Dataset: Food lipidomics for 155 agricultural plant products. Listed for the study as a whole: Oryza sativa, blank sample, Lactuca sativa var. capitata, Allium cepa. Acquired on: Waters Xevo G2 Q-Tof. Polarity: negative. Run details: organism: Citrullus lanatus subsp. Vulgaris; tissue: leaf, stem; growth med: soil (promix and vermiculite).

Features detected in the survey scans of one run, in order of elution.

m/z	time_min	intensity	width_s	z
787.433	1.87	4.3e2	2	-
142.880	1.87	3.2e2	2	-
200.855	1.87	1.9e2	4	-
693.446	1.87	3.8e2	2	-
261.891	1.87	3.0e2	1	-
137.008	1.87	2.0e2	3	-
148.054	1.87	2.0e2	4	-
670.455	1.88	2.2e2	4	-
740.442	1.88	4.6e2	3	-
187.862	1.88	2.1e2	3	-
784.403	1.89	5.6e2	2	-
162.838	1.89	3.4e2	3	-
136.052	1.89	2.0e2	5	-
159.977	1.90	2.5e2	2	-
804.427	1.90	2.0e2	2	-
322.710	1.90	4.8e2	2	-
101.934	1.90	2.4e2	2	-
303.944	1.90	2.3e2	1	-
803.436	1.91	3.5e2	5	-
324.715	1.91	2.2e2	3	-
180.840	1.91	7.0e2	11	-
784.407	1.91	5.0e2	2	-
739.438	1.92	6.0e2	2	-
261.893	1.92	5.9e2	8	-
722.427	1.92	4.8e2	2	-
777.414	1.92	3.4e2	3	1
807.428	1.92	2.2e2	2	-
540.330	1.92	6.5e2	4	-
837.398	1.92	3.8e2	2	-
119.024	1.92	2.0e2	3	-
768.428	1.93	6.6e2	1	1
669.454	1.93	4.0e2	3	-
740.431	1.93	3.6e2	3	-
144.880	1.93	3.8e2	1	-
243.902	1.93	2.8e2	2	-
109.038	1.93	6.0e2	4	-
757.387	1.93	2.8e2	4	-
322.716	1.95	3.8e2	5	-
160.844	1.95	2.8e2	2	-
722.421	1.95	2.6e2	3	-
999.543	1.95	6.6e2	4	-
453.287	1.95	5.6e2	3	-
1000.560	1.95	4.7e2	3	-
784.414	1.95	4.0e2	2	-
297.864	1.95	3.0e2	2	-
299.863	1.95	2.6e2	4	-
671.472	1.95	2.2e2	3	-
142.877	1.95	2.1e2	4	-
136.054	1.95	2.0e2	2	-
223.837	1.95	1.9e2	1	-
563.174	1.96	3.1e2	2	-
130.044	1.96	2.5e2	5	-
320.716	1.96	5.4e2	2	-
160.839	1.96	2.1e2	6	-
144.884	1.97	3.5e2	5	-
134.035	1.98	3.6e2	3	-
189.861	1.99	4.5e2	2	-
257.819	1.99	6.1e2	12	-
722.433	1.99	2.1e2	3	-
144.926	2.00	3.5e2	3	-
146.964	2.00	2.8e2	4	-
297.874	2.01	4.1e2	1	-
162.838	2.01	4.0e2	3	-
563.182	2.01	3.3e2	2	-
695.467	2.01	2.0e2	3	-
121.043	2.02	2.9e2	2	-
101.941	2.02	2.0e2	3	-
320.723	2.02	2.4e2	2	-
670.458	2.02	2.0e2	4	-
225.799	2.02	2.8e2	3	-
299.868	2.03	3.2e2	3	-
221.839	2.03	7.1e2	3	-
142.882	2.04	3.4e2	1	-
162.842	2.04	4.3e2	3	-
160.844	2.05	2.0e2	2	-
714.408	2.05	2.2e2	1	-
669.456	2.05	3.8e2	5	-
669.447	2.06	4.1e2	4	-
136.053	2.06	2.4e2	2	-
693.453	2.06	2.4e2	5	-
101.934	2.06	2.0e2	5	-
199.806	2.07	4.1e2	5	-
322.721	2.07	2.9e2	3	-
671.464	2.07	2.8e2	5	-
144.922	2.07	2.8e2	2	-
320.718	2.07	3.0e2	4	-
223.839	2.07	2.8e2	2	-
159.979	2.08	1.9e2	2	-
691.433	2.08	2.6e2	2	-
713.412	2.09	5.1e2	3	-
146.968	2.09	2.7e2	2	-
299.205	2.09	2.0e2	2	-
225.798	2.09	5.1e2	2	-
259.817	2.09	3.2e2	1	-
713.422	2.10	6.4e2	2	-
657.211	2.10	2.5e2	2	-
137.010	2.10	1.9e2	3	-
723.442	2.10	2.6e2	2	-
200.861	2.10	2.4e2	3	-
563.175	2.10	2.0e2	5	-
655.205	2.11	7.2e2	3	-
322.715	2.11	2.4e2	2	-
815.486	2.11	2.6e2	3	-
805.448	2.12	1.9e2	2	-
721.414	2.12	4.6e2	2	-
144.882	2.12	2.4e2	3	-
160.839	2.13	2.7e2	1	-
187.862	2.13	2.2e2	3	-
320.717	2.13	2.2e2	3	-
107.024	2.13	2.9e2	5	-
867.502	2.13	2.0e2	5	-
693.454	2.13	4.4e2	2	-
123.055	2.13	2.6e2	3	-
672.466	2.14	2.2e2	1	-
723.435	2.15	2.9e2	2	-
182.838	2.15	2.0e2	4	-
261.892	2.15	3.3e2	3	-
134.037	2.15	2.2e2	3	-
805.507	2.16	4.2e2	3	-
857.485	2.16	2.6e2	3	-
102.932	2.16	1.9e2	2	-
884.505	2.16	6.1e2	3	1
900.494	2.16	5.2e2	5	-
851.516	2.16	5.1e2	3	-
883.511	2.16	2.8e2	6	-
819.492	2.17	4.6e2	3	1
867.523	2.17	4.4e2	4	1
551.356	2.17	3.6e2	5	-
600.346	2.18	6.8e2	6	1
900.504	2.18	4.8e2	4	-
769.440	2.18	2.6e2	4	-
671.475	2.18	2.5e2	4	-
873.484	2.20	4.2e2	4	1
674.252	2.20	3.1e2	5	-
123.060	2.20	2.0e2	5	-
624.399	2.21	3.6e2	2	-
723.451	2.21	2.4e2	5	-
695.461	2.21	2.4e2	7	-
721.428	2.21	2.2e2	5	-
724.347	2.21	2.1e2	4	-
494.305	2.22	4.6e2	2	-
101.935	2.22	1.9e2	2	-
144.883	2.23	2.6e2	5	-
662.333	2.23	4.7e2	3	-
769.432	2.23	3.5e2	4	-
146.968	2.24	2.7e2	2	-
563.178	2.24	2.4e2	2	-
299.861	2.24	2.1e2	6	-
401.089	2.25	2.8e2	2	-
162.841	2.25	2.8e2	3	-
121.043	2.25	2.6e2	2	-
320.720	2.25	2.2e2	2	-
160.843	2.26	2.1e2	7	-
199.806	2.26	5.0e2	5	-
297.873	2.26	3.6e2	3	-
627.375	2.26	2.6e2	2	-
322.714	2.26	2.5e2	4	-
144.883	2.27	3.2e2	1	-
263.891	2.27	2.5e2	4	-
669.451	2.28	5.3e2	4	-
101.935	2.28	4.1e2	1	-
134.897	2.28	2.4e2	2	-
116.929	2.28	2.2e2	5	-
121.040	2.29	3.1e2	4	-
1013.561	2.29	3.1e2	3	-
225.800	2.30	3.3e2	2	-
106.042	2.30	2.3e2	2	-
259.818	2.30	1.9e2	3	-
600.342	2.30	1.9e2	2	-
320.719	2.31	2.9e2	2	-
257.818	2.32	7.2e2	6	-
134.035	2.32	3.2e2	2	-
691.437	2.32	2.2e2	4	-
199.808	2.33	5.9e2	3	-
297.871	2.33	2.6e2	1	-
322.714	2.33	2.3e2	2	-
243.900	2.33	2.3e2	1	-
299.862	2.34	2.7e2	4	-
195.812	2.34	7.1e2	3	-
160.838	2.34	2.4e2	1	-
162.838	2.35	4.4e2	2	-
106.039	2.35	2.2e2	2	-
107.026	2.35	2.2e2	1	-
121.041	2.35	2.0e2	4	-
220.845	2.35	2.0e2	1	-
743.417	2.35	5.5e2	4	1
1013.576	2.35	2.2e2	2	-
144.923	2.36	3.8e2	1	-
137.038	2.36	2.5e2	3	-
847.491	2.36	1.9e2	2	-
669.445	2.36	4.7e2	2	-
767.445	2.37	2.6e2	2	-
255.821	2.37	5.3e2	2	-
322.720	2.37	2.9e2	5	-
320.710	2.37	2.5e2	3	-
137.008	2.37	2.0e2	3	-
261.890	2.38	2.3e2	2	-
180.843	2.38	6.4e2	3	-
756.437	2.38	3.3e2	3	-
1029.562	2.38	3.1e2	1	-
144.883	2.39	3.4e2	1	-
766.446	2.39	4.2e2	2	-
144.925	2.40	5.0e2	2	-
259.815	2.40	2.6e2	2	-
134.036	2.40	2.1e2	4	-
693.449	2.40	3.6e2	3	-
159.977	2.40	3.2e2	2	-
671.470	2.40	2.8e2	3	-
299.204	2.40	2.7e2	3	-
121.045	2.41	2.4e2	1	-
847.514	2.41	2.2e2	2	-
107.025	2.41	2.6e2	2	-
134.895	2.41	2.0e2	4	-
783.445	2.42	3.6e2	2	-
1013.563	2.42	2.3e2	2	1
144.874	2.43	2.8e2	2	-
671.465	2.43	3.7e2	3	-
263.890	2.43	3.4e2	1	-
160.845	2.43	2.5e2	3	-
137.008	2.43	2.5e2	2	-
638.379	2.43	2.2e2	1	-
695.481	2.43	4.0e2	2	-
607.395	2.43	3.2e2	1	-
261.895	2.44	2.8e2	2	-
799.485	2.44	2.8e2	3	-
137.010	2.45	3.4e2	4	-
124.051	2.45	2.0e2	1	-
322.726	2.45	2.0e2	2	-
176.841	2.45	6.9e2	3	-
322.706	2.45	3.9e2	1	-
480.305	2.45	3.8e2	1	-
869.472	2.45	1.9e2	2	-
707.436	2.45	1.9e2	3	-
662.402	2.46	3.8e2	1	-
136.052	2.46	2.4e2	6	-
847.505	2.46	2.3e2	2	-
695.467	2.46	3.6e2	3	-
227.799	2.46	2.2e2	2	-
663.427	2.47	3.3e2	2	-
691.437	2.47	3.2e2	7	-
637.385	2.47	3.5e2	2	-
159.974	2.47	2.7e2	2	-
669.456	2.48	5.1e2	2	-
773.455	2.48	3.6e2	1	-
261.891	2.48	2.4e2	3	-
200.861	2.48	2.0e2	5	-
148.053	2.48	2.2e2	2	-
299.865	2.49	2.7e2	2	-
122.033	2.49	2.2e2	1	-
106.041	2.49	2.2e2	2	-
221.847	2.49	5.3e2	2	-
847.492	2.50	5.1e2	3	1
636.374	2.50	1.9e2	1	-
853.523	2.51	4.1e2	2	-
142.880	2.51	3.6e2	4	-
662.412	2.51	2.6e2	3	-
869.508	2.51	4.2e2	4	-
221.838	2.51	5.2e2	3	-
162.840	2.51	2.3e2	4	-
324.715	2.51	2.2e2	5	-
669.464	2.52	5.7e2	2	-
841.497	2.52	5.6e2	2	-
201.802	2.52	2.2e2	2	-
762.251	2.52	3.4e2	3	-
101.935	2.52	2.9e2	1	-
637.386	2.53	3.8e2	1	-
227.796	2.53	2.7e2	3	-
868.509	2.53	7.0e2	3	-
746.464	2.53	5.8e2	3	-
857.478	2.53	3.0e2	2	-
322.716	2.53	2.3e2	2	-
221.842	2.54	6.0e2	6	-
805.511	2.54	4.3e2	3	1
144.924	2.54	3.4e2	4	-
863.498	2.54	3.2e2	5	-
652.430	2.54	6.2e2	3	-
841.481	2.54	4.3e2	2	-
847.487	2.54	3.1e2	4	-
662.416	2.54	2.1e2	1	-
652.418	2.55	6.8e2	3	-
868.495	2.55	6.2e2	2	-
663.416	2.55	3.1e2	2	-
134.036	2.55	2.8e2	2	-
851.508	2.56	7.2e2	1	-
180.841	2.56	6.8e2	11	-
847.497	2.56	2.1e2	2	-
647.429	2.56	3.8e2	2	-
134.894	2.56	3.7e2	2	-
144.921	2.56	3.2e2	2	-
130.043	2.57	2.1e2	2	-
693.454	2.57	3.6e2	3	-
1156.002	2.57	3.0e2	3	3
144.883	2.57	2.9e2	4	-
662.408	2.57	2.8e2	2	-
107.026	2.57	2.6e2	4	-
148.051	2.57	2.5e2	2	-
763.270	2.57	2.3e2	2	-
671.464	2.58	7.1e2	3	-
669.453	2.58	5.8e2	5	1
653.431	2.58	3.3e2	2	-
636.383	2.58	3.0e2	3	-
755.452	2.58	2.4e2	2	-
109.038	2.58	5.7e2	2	-
116.926	2.58	2.0e2	3	-
760.260	2.59	6.1e2	3	-
636.397	2.59	5.9e2	1	-
638.388	2.59	2.7e2	2	-
259.816	2.59	2.7e2	2	-
845.478	2.59	3.8e2	3	-
637.386	2.59	2.2e2	2	-
693.435	2.60	2.9e2	2	-
101.932	2.60	2.5e2	5	-
634.405	2.60	3.0e2	2	-
257.818	2.61	5.0e2	5	-
150.065	2.61	2.7e2	2	-
137.006	2.61	2.6e2	2	-
672.465	2.61	2.5e2	1	-
180.840	2.62	6.7e2	2	-
884.499	2.62	3.2e2	1	1
841.488	2.63	4.5e2	6	-
917.564	2.63	3.6e2	5	-
322.712	2.63	2.5e2	5	-
805.517	2.63	2.1e2	2	-
843.484	2.63	2.1e2	2	-
900.556	2.63	1.9e2	2	-
693.452	2.63	2.7e2	2	-
162.841	2.64	2.0e2	4	-
784.473	2.64	6.0e2	2	-
124.050	2.64	1.9e2	2	-
821.519	2.64	5.8e2	4	-
255.825	2.64	4.6e2	2	-
695.474	2.64	3.1e2	2	-
134.895	2.64	2.4e2	2	-
858.496	2.64	2.0e2	2	-
142.885	2.64	1.9e2	4	-
107.023	2.65	2.2e2	1	-
221.843	2.65	7.3e2	6	-
916.557	2.65	5.7e2	6	-
828.505	2.65	4.8e2	2	-
822.512	2.65	2.5e2	4	-
853.484	2.66	5.7e2	3	-
261.895	2.66	2.6e2	2	-
119.024	2.66	2.0e2	3	-
884.480	2.66	2.6e2	2	-
259.819	2.66	1.9e2	4	-
180.837	2.67	7.0e2	2	-
101.935	2.67	3.6e2	2	-
225.799	2.67	2.8e2	2	-
130.042	2.67	2.8e2	2	-
121.040	2.67	2.6e2	4	-
821.527	2.68	2.2e2	2	-
201.804	2.68	1.9e2	2	-
884.511	2.68	3.3e2	1	-
852.530	2.68	3.0e2	2	-
144.927	2.69	3.9e2	2	-
998.567	2.69	2.8e2	1	-
322.715	2.69	2.5e2	3	-
144.883	2.71	4.2e2	2	-
695.463	2.71	2.8e2	3	-
692.432	2.71	1.9e2	2	-
257.820	2.71	6.2e2	3	-
693.453	2.71	4.6e2	4	-
762.261	2.71	4.4e2	2	-
821.511	2.71	3.6e2	2	-
1065.539	2.72	6.4e2	2	-
760.256	2.72	2.9e2	4	-
1016.588	2.72	3.0e2	5	-
987.559	2.73	6.7e2	2	1
950.561	2.73	3.7e2	4	-
995.557	2.73	3.1e2	5	-
1051.567	2.73	3.1e2	3	-
637.377	2.73	3.0e2	1	-
1043.575	2.73	2.3e2	2	-
144.880	2.73	2.1e2	2	-
1112.545	2.73	3.5e2	1	-
1053.568	2.74	2.0e2	3	-
1081.549	2.74	1.9e2	2	-
1129.544	2.74	1.9e2	5	-
1127.561	2.74	4.5e2	2	-
1052.592	2.74	3.4e2	1	-
669.451	2.75	6.4e2	5	-
1128.558	2.75	6.0e2	3	-
199.804	2.75	4.2e2	2	-
106.040	2.75	2.7e2	4	-
762.250	2.75	2.3e2	1	-
952.576	2.75	7.2e2	4	-
849.503	2.75	4.1e2	4	-
1066.545	2.75	3.1e2	3	-
990.564	2.75	2.3e2	1	-
848.506	2.76	3.0e2	2	-
848.524	2.76	3.2e2	3	-
243.900	2.76	2.1e2	4	-
856.520	2.76	2.0e2	2	-
671.467	2.77	4.2e2	2	-
465.305	2.77	5.3e2	3	-
466.316	2.77	3.1e2	2	-
106.042	2.77	3.0e2	6	-
124.053	2.77	1.9e2	2	-
144.880	2.78	3.2e2	2	-
144.922	2.78	3.1e2	3	-
